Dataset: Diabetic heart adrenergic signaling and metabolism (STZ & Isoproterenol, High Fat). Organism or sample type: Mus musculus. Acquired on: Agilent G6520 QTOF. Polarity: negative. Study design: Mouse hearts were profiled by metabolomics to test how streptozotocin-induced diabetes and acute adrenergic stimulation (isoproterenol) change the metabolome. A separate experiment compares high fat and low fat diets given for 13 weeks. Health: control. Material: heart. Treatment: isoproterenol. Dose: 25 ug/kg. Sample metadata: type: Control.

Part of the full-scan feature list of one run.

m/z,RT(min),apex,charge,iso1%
262.859,11.94,1.5e3,-,-
318.826,11.95,8.0e2,-,-
196.895,11.97,1.1e3,-,-
188.925,12.02,1.2e3,-,-
214.856,12.02,1.1e3,-,-
863.434,12.05,9.0e2,-,-
772.496,12.05,8.4e2,-,-
204.901,12.07,4.0e3,-,-
179.044,12.07,8.3e2,-,-
252.052,12.09,2.3e3,-,-
154.906,12.09,2.1e3,-,-
795.522,12.09,8.8e2,-,-
154.933,12.10,1.6e3,-,-
263.043,12.10,1.0e3,-,-
280.220,12.12,8.0e2,-,-
820.528,12.14,1.2e3,1,63
280.829,12.15,9.5e2,-,-
354.760,12.15,8.1e2,-,-
248.959,12.17,1.1e3,-,-
326.830,12.17,8.7e2,-,-
959.933,12.18,1.0e3,-,-
233.033,12.20,1.1e3,-,-
278.041,12.22,2.5e3,-,-
192.974,12.22,2.0e3,-,-
342.811,12.22,1.1e3,-,-
208.950,12.22,1.0e3,-,-
238.991,12.23,1.1e3,-,-
860.455,12.23,9.6e2,-,-
214.926,12.23,8.8e2,-,-
380.069,12.25,1.6e3,-,-
180.940,12.25,1.1e3,-,-
89.017,12.25,8.3e2,-,-
154.931,12.27,1.8e3,-,-
108.894,12.30,4.2e3,-,-
203.091,12.30,3.4e3,-,-
154.905,12.30,2.8e3,-,-
225.081,12.30,2.2e3,-,-
836.409,12.30,1.2e3,-,-
214.859,12.32,1.0e3,-,-
112.888,12.32,9.4e2,-,-
